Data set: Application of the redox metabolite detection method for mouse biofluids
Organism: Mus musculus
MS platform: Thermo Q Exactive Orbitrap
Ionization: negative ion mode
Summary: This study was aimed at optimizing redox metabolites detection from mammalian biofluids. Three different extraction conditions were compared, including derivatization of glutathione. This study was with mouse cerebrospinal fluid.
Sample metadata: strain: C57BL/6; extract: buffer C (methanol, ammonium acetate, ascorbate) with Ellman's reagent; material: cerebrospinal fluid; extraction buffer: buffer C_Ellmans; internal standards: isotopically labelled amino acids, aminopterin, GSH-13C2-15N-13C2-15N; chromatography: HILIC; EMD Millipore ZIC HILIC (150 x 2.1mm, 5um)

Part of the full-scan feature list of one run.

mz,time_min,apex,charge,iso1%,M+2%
257.955,5.38,1.8e5,-,-,-
258.010,5.38,1.6e5,-,-,-
379.008,5.38,1.5e5,-,-,-
154.964,5.39,6.5e5,-,-,-
165.020,5.39,2.8e5,-,-,-
395.024,5.39,2.6e5,-,-,-
458.911,5.39,2.6e5,-,-,-
394.760,5.39,2.4e5,-,-,-
381.984,5.39,2.4e5,-,-,-
166.055,5.39,2.4e5,-,-,-
410.962,5.39,2.4e5,-,-,-
306.972,5.39,2.3e5,-,-,-
381.972,5.39,2.2e5,-,-,-
222.983,5.39,2.1e5,-,-,-
103.040,5.39,2.0e5,-,-,-
192.024,5.39,1.9e5,-,-,-
322.990,5.39,1.4e5,-,-,-
352.983,5.39,1.4e5,-,-,-
88.106,5.39,1.2e5,-,-,-
350.010,5.39,8.2e4,-,-,-
147.030,5.41,8.8e5,-,-,-
123.987,5.41,1.7e5,-,-,-
91.029,5.41,1.7e5,-,-,-
233.156,5.41,1.6e5,-,-,-
257.965,5.44,9.7e5,-,-,-
307.003,5.44,3.0e5,-,-,-
164.990,5.44,2.0e5,-,-,-
307.000,5.44,1.7e5,-,-,-
259.964,5.44,1.5e5,-,-,-
456.942,5.44,1.1e5,-,-,-
264.161,5.44,1.0e5,-,-,-
267.234,5.44,6.0e4,-,-,-
128.036,5.46,4.0e5,-,-,-
170.010,5.46,2.1e5,-,-,-
115.040,5.46,1.4e5,-,-,-
257.971,5.49,9.8e5,-,-,-
321.986,5.49,9.4e5,-,-,-
87.885,5.49,7.5e5,-,-,-
258.000,5.49,5.1e5,-,-,-
230.982,5.49,4.7e5,-,-,-
352.972,5.49,4.7e5,-,-,-
277.976,5.49,3.9e5,-,-,-
339.201,5.49,3.6e5,-,-,-
395.941,5.49,3.3e5,-,-,-
292.965,5.49,3.3e5,-,-,-
365.976,5.49,3.1e5,-,-,-
80.965,5.49,2.8e5,-,-,-
277.944,5.49,2.2e5,-,-,-
338.958,5.49,2.0e5,-,-,-
422.997,5.49,1.9e5,-,-,-
197.978,5.49,1.7e5,-,-,-
234.970,5.49,1.5e5,-,-,-
139.023,5.49,1.5e5,-,-,-
179.996,5.49,1.4e5,-,-,-
246.019,5.49,1.3e5,-,-,-
721.161,5.49,1.2e5,-,-,-
156.001,5.49,9.8e4,-,-,-
261.150,5.49,9.0e4,-,-,-
260.000,5.49,8.0e4,-,-,-
254.222,5.49,6.3e4,-,-,-
114.936,5.49,6.0e4,-,-,-
261.511,5.50,5.6e4,-,-,-
100.986,5.51,2.4e5,-,-,-
151.041,5.51,1.4e5,-,-,-
171.103,5.51,1.4e5,-,-,-
288.918,5.51,1.2e5,-,-,-
312.173,5.51,9.3e4,-,-,-
352.992,5.51,8.6e4,-,-,-
280.237,5.51,6.6e4,-,-,-
472.943,5.51,6.4e4,-,-,-
383.969,5.51,6.4e4,-,-,-
834.908,5.53,2.3e5,-,-,-
588.992,5.53,1.2e5,-,-,-
89.027,5.56,2.5e5,-,-,-
145.014,5.56,1.1e5,-,-,-
258.004,5.56,9.4e4,-,-,-
118.041,5.56,8.0e4,-,-,-
267.234,5.56,6.6e4,-,-,-
586.995,5.58,1.0e6,-,-,-
321.987,5.58,7.3e5,-,-,-
260.988,5.58,7.0e5,-,-,-
137.105,5.58,6.2e5,-,-,-
352.973,5.58,4.4e5,-,-,-
309.986,5.58,4.2e5,-,-,-
261.997,5.58,4.0e5,-,-,-
394.925,5.58,3.9e5,-,-,-
277.997,5.58,3.5e5,-,-,-
365.977,5.58,2.8e5,-,-,-
381.972,5.58,2.5e5,-,-,-
275.974,5.58,2.5e5,-,-,-
277.945,5.58,2.5e5,-,-,-
277.977,5.58,2.5e5,-,-,-
87.997,5.58,2.4e5,-,-,-
237.125,5.58,2.2e5,-,-,-
261.975,5.58,2.1e5,-,-,-
343.969,5.58,2.1e5,-,-,-
379.009,5.58,2.0e5,-,-,-
164.990,5.58,1.9e5,-,-,-
307.005,5.58,1.8e5,-,-,-
108.004,5.58,1.6e5,-,-,-
157.088,5.58,1.1e5,-,-,-
168.083,5.58,1.1e5,-,-,-
198.987,5.58,1.0e5,-,-,-
418.944,5.58,1.0e5,-,-,-
335.018,5.58,9.9e4,-,-,-
662.128,5.58,9.7e4,-,-,-
249.150,5.58,9.6e4,-,-,-
307.003,5.60,1.2e5,-,-,-
261.516,5.60,6.7e4,-,-,-
130.088,5.61,2.1e5,-,-,-
135.987,5.61,1.5e5,-,-,-
73.030,5.61,9.7e4,-,-,-
258.008,5.61,6.9e4,-,-,-
293.998,5.61,6.5e4,-,-,-
583.017,5.61,5.0e4,-,-,-
139.990,5.63,5.7e5,-,-,-
258.001,5.63,2.5e5,-,-,-
395.996,5.63,2.2e5,-,-,-
396.998,5.63,1.0e5,-,-,-
228.980,5.63,7.5e4,-,-,-
242.222,5.63,7.4e4,-,-,-
261.150,5.63,7.2e4,-,-,-
693.131,5.63,5.7e4,-,-,-
295.886,5.63,5.3e4,-,-,-
99.009,5.66,2.8e5,-,-,-
193.072,5.66,1.3e5,-,-,-
226.019,5.66,1.3e5,-,-,-
122.025,5.66,8.3e4,-,-,-
460.904,5.66,7.5e4,-,-,-
72.993,5.66,7.3e4,-,-,-
345.002,5.66,6.6e4,-,-,-
399.961,5.66,5.1e4,-,-,-
186.046,5.68,3.1e5,-,-,-
166.055,5.68,1.5e5,-,-,-
350.994,5.68,1.3e5,-,-,-
88.004,5.68,1.1e5,-,-,-
185.113,5.68,9.5e4,-,-,-
185.155,5.68,8.6e4,-,-,-
116.036,5.68,8.5e4,-,-,-
340.205,5.68,5.7e4,-,-,-
74.992,5.68,5.1e4,-,-,-
144.031,5.71,2.0e5,-,-,-
228.952,5.71,1.2e5,-,-,-
215.995,5.71,1.1e5,-,-,-
239.060,5.73,7.0e4,-,-,-
98.744,5.73,5.1e5,-,-,-
153.992,5.73,2.7e5,-,-,-
257.971,5.73,2.6e5,-,-,-
277.997,5.73,2.1e5,-,-,-
258.000,5.73,1.9e5,-,-,-
244.974,5.73,1.8e5,-,-,-
292.965,5.73,1.7e5,-,-,-
395.016,5.73,1.7e5,-,-,-
381.971,5.73,1.7e5,-,-,-
394.759,5.73,1.7e5,-,-,-
172.023,5.73,1.5e5,-,-,-
307.004,5.73,1.4e5,-,-,-
395.055,5.73,1.1e5,-,-,-
168.984,5.73,1.1e5,-,-,-
379.008,5.73,1.1e5,-,-,-
626.955,5.73,8.1e4,-,-,-
151.052,5.73,7.2e4,-,-,-
249.150,5.73,6.5e4,-,-,-
257.872,5.73,6.3e4,-,-,-
532.948,5.73,5.5e4,-,-,-
99.009,5.76,3.4e5,-,-,-
257.964,5.76,1.4e5,-,-,-
395.024,5.76,1.3e5,-,-,-
143.072,5.76,9.0e4,-,-,-
112.987,5.76,8.1e4,-,-,-
254.222,5.76,6.0e4,-,-,-
255.063,5.78,1.2e5,-,-,-
458.906,5.78,1.1e5,-,-,-
584.979,5.78,1.1e5,-,-,-
154.015,5.78,9.0e4,-,-,-
213.982,5.78,8.5e4,-,-,-
394.902,5.78,7.7e4,-,-,-
172.958,5.78,7.3e4,-,-,-
84.009,5.78,7.1e4,-,-,-
288.042,5.81,1.4e5,-,-,-
236.005,5.81,1.2e5,-,-,-
372.972,5.81,1.1e5,-,-,-
226.019,5.81,9.4e4,-,-,-
295.886,5.81,6.6e4,-,-,-
293.998,5.81,6.5e4,-,-,-
213.187,5.81,5.4e4,-,-,-
199.991,5.81,5.2e4,-,-,-
275.005,5.83,1.2e5,-,-,-
112.988,5.83,1.9e5,-,-,-
158.128,5.83,7.9e4,-,-,-
416.949,5.86,9.8e5,-,-,-
289.038,5.86,7.1e5,1,11,-
260.982,5.86,6.4e5,-,-,-
99.009,5.86,5.3e5,-,-,-
85.030,5.86,5.1e5,-,-,-
231.990,5.86,4.8e5,-,-,-
272.004,5.86,3.5e5,-,-,-
351.980,5.86,3.0e5,-,-,-
458.911,5.86,2.0e5,-,-,-
338.959,5.86,1.9e5,-,-,-
277.945,5.86,1.6e5,-,-,-
244.975,5.86,1.5e5,-,-,-
274.981,5.86,1.4e5,-,-,-
257.964,5.86,1.4e5,-,-,-
261.974,5.86,1.4e5,-,-,-
269.040,5.86,1.3e5,-,-,-
288.054,5.86,1.3e5,-,-,-
394.752,5.86,1.1e5,-,-,-
175.026,5.86,1.0e5,-,-,-
118.042,5.86,8.6e4,-,-,-
179.996,5.86,8.1e4,-,-,-
322.990,5.86,5.3e4,-,-,-
150.002,5.88,1.4e5,-,-,-
165.998,5.88,1.2e5,-,-,-
365.039,5.88,1.1e5,-,-,-
432.923,5.88,9.3e4,-,-,-
257.971,5.90,8.2e5,-,-,-
395.945,5.90,5.4e5,-,-,-
395.180,5.90,1.1e5,-,-,-
144.114,5.93,9.1e4,-,-,-
472.953,5.93,7.5e4,-,-,-
75.010,5.93,6.5e4,-,-,-
363.002,5.95,8.6e5,-,-,-
94.983,5.95,9.8e5,-,-,-
122.993,5.95,9.2e5,-,-,-
85.031,5.95,8.3e5,-,-,-
110.993,5.95,8.2e5,-,-,-
196.984,5.95,5.1e5,-,-,-
228.018,5.95,4.9e5,-,-,-
102.021,5.95,3.9e5,-,-,-
130.025,5.95,3.9e5,-,-,-
87.887,5.95,3.4e5,-,-,-
154.966,5.95,1.7e5,-,-,-
154.017,5.95,1.3e5,-,-,-
595.996,5.95,1.2e5,-,-,-
589.000,5.95,1.1e5,-,-,-
191.041,5.95,1.0e5,-,-,-
153.989,5.95,1.0e5,-,-,-
84.011,5.95,8.2e4,-,-,-
143.074,5.95,7.2e4,-,-,-
88.106,5.95,7.0e4,-,-,-
112.988,5.98,7.3e5,-,-,-
275.014,5.98,6.1e5,-,-,-
366.988,5.98,6.0e5,-,-,-
347.028,5.98,5.7e5,-,-,-
275.980,5.98,4.7e5,-,-,-
390.039,5.98,3.5e5,-,-,-
228.013,5.98,3.4e5,-,-,-
83.015,5.98,3.3e5,-,-,-
227.202,5.98,3.3e5,-,-,-
87.010,5.98,3.0e5,-,-,-
398.967,5.98,2.7e5,-,-,-
265.149,5.98,2.4e5,-,-,-
153.992,5.98,2.4e5,-,-,-
364.054,5.98,7.1e4,-,-,-
306.973,6.00,3.4e5,-,-,-
398.976,6.00,3.4e5,-,-,-
231.996,6.00,1.7e5,-,-,-
372.967,6.00,1.2e5,-,-,-
364.972,6.00,1.1e5,-,-,-
151.998,6.00,7.7e4,-,-,-
275.986,6.02,4.7e5,-,-,-
289.044,6.02,2.6e5,-,-,-
587.006,6.03,1.1e6,-,-,-
350.985,6.03,9.8e5,1,17,-
138.023,6.03,8.8e5,1,8,-
276.995,6.03,6.2e5,-,-,-
275.020,6.03,5.9e5,-,-,-
178.996,6.03,5.0e5,-,-,-
273.983,6.03,4.6e5,-,-,-
303.982,6.03,4.2e5,1,14,-
594.993,6.03,3.4e5,-,-,-
261.987,6.03,3.0e5,-,-,-
129.095,6.03,2.8e5,-,-,-
813.946,6.03,2.8e5,1,72,-
834.925,6.03,2.5e5,-,-,-
193.012,6.03,2.5e5,-,-,-
234.039,6.03,2.3e5,1,27,-
321.994,6.03,2.1e5,-,-,-
365.984,6.03,1.8e5,-,-,-
410.970,6.03,1.7e5,-,-,-
584.991,6.03,1.6e5,-,-,-
415.019,6.03,1.5e5,-,-,-
213.997,6.03,1.5e5,-,-,-
242.988,6.03,1.5e5,-,-,-
193.029,6.03,1.5e5,-,-,-
277.951,6.03,1.5e5,-,-,-
103.043,6.03,1.4e5,-,-,-
199.014,6.03,1.3e5,-,-,-
182.014,6.03,1.3e5,-,-,-
364.006,6.03,1.2e5,-,-,-
130.090,6.03,1.2e5,-,-,-
191.015,6.03,1.1e5,-,-,-
205.991,6.03,1.1e5,-,-,-
381.980,6.03,1.0e5,-,-,-
384.060,6.03,1.0e5,-,-,-
338.967,6.03,1.0e5,-,-,-
87.997,6.03,1.0e5,-,-,-
593.997,6.03,9.9e4,-,-,-
381.992,6.03,9.6e4,-,-,-
288.048,6.03,9.2e4,-,-,-
379.015,6.03,8.4e4,-,-,-
245.022,6.03,7.7e4,-,-,-
229.983,6.03,7.5e4,-,-,-
122.026,6.03,7.4e4,-,-,-
326.195,6.03,7.3e4,-,-,-
249.156,6.03,7.3e4,-,-,-
173.004,6.03,6.7e4,-,-,-
392.057,6.03,6.1e4,-,-,-
112.006,6.03,6.0e4,-,-,-
425.011,6.03,5.8e4,-,-,-
177.096,6.03,5.8e4,-,-,-
255.069,6.03,5.3e4,-,-,-
297.054,6.03,5.3e4,-,-,-
458.922,6.05,1.7e5,-,-,-
661.137,6.05,9.6e4,-,-,-
292.972,6.05,7.1e4,-,-,-
432.931,6.05,6.3e4,-,-,-
143.109,6.05,7.3e5,-,-,-
129.026,6.05,6.3e5,-,-,-
199.175,6.05,3.9e5,-,-,-
171.143,6.05,3.4e5,-,-,-
191.030,6.05,2.9e5,-,-,-
199.987,6.05,2.9e5,-,-,-
279.240,6.05,1.7e5,-,-,-
233.160,6.05,1.1e5,-,-,-
194.996,6.05,1.1e5,-,-,-
165.023,6.05,9.8e4,-,-,-
166.058,6.05,8.3e4,-,-,-
272.009,6.05,7.9e4,-,-,-
156.034,6.05,7.6e4,-,-,-
229.965,6.05,6.3e4,-,-,-
255.018,6.05,5.5e4,-,-,-
378.996,6.05,5.0e4,-,-,-
115.077,6.08,4.1e5,-,-,-
782.968,6.08,1.1e5,-,-,-
157.090,6.08,8.8e4,-,-,-
226.023,6.08,7.6e4,-,-,-
418.051,6.08,6.9e4,-,-,-
531.239,6.08,6.4e4,-,-,-
118.044,6.08,6.0e4,-,-,-
630.971,6.08,5.1e4,-,-,-
137.107,6.10,3.7e5,-,-,-
339.208,6.10,2.2e5,-,-,-
401.066,6.10,1.4e5,-,-,-
288.924,6.10,8.3e4,-,-,-
423.004,6.10,7.9e4,-,-,-
146.019,6.10,7.9e4,-,-,-
312.179,6.10,7.5e4,-,-,-
144.114,6.10,6.0e4,-,-,-
579.012,6.10,5.4e4,-,-,-
389.026,6.10,5.0e4,-,-,-
625.965,6.12,6.9e4,-,-,-
157.125,6.13,6.8e5,1,14,-
396.000,6.13,1.4e5,-,-,-
293.183,6.13,1.2e5,-,-,-
394.932,6.15,2.8e5,-,-,-
102.021,6.15,8.3e5,-,-,-
416.949,6.15,6.7e5,1,16,-
365.038,6.15,5.5e5,-,-,-
392.039,6.15,4.1e5,-,-,-
608.977,6.15,1.7e5,-,-,-
289.038,6.15,1.2e5,-,-,-
118.016,6.15,1.2e5,-,-,-
588.991,6.15,1.1e5,-,-,-
369.009,6.15,9.9e4,-,-,-
343.969,6.15,9.0e4,-,-,-
372.958,6.15,8.9e4,-,-,-
255.013,6.15,8.7e4,-,-,-
113.993,6.15,7.5e4,-,-,-
400.034,6.15,7.4e4,-,-,-
275.042,6.15,7.0e4,-,-,-
143.073,6.15,6.9e4,-,-,-
100.005,6.15,6.6e4,-,-,-
418.045,6.15,6.6e4,-,-,-
612.950,6.15,6.1e4,-,-,-
503.198,6.15,5.9e4,-,-,-
169.020,6.15,5.4e4,-,-,-
364.055,6.17,2.4e5,-,-,-
145.016,6.18,1.1e6,-,-,-
254.017,6.18,8.5e5,-,-,-
83.015,6.18,4.8e5,-,-,-
124.990,6.18,1.0e5,-,-,-
133.016,6.18,8.9e4,-,-,-
595.995,6.18,6.6e4,-,-,-
80.966,6.18,5.8e4,-,-,-
432.922,6.18,5.5e4,-,-,-
457.177,6.20,1.0e5,-,-,-
101.026,6.20,4.5e5,-,-,-
177.043,6.20,2.3e5,-,-,-
148.034,6.20,2.2e5,-,-,-
321.048,6.20,1.7e5,-,-,-
217.018,6.20,8.9e4,-,-,-
365.056,6.20,8.6e4,-,-,-
103.005,6.20,8.2e4,-,-,-
245.016,6.20,6.9e4,-,-,-
609.982,6.20,5.2e4,-,-,-
396.935,6.20,5.2e4,-,-,-
205.161,6.20,5.0e4,-,-,-
586.995,6.22,8.6e5,1,26,-
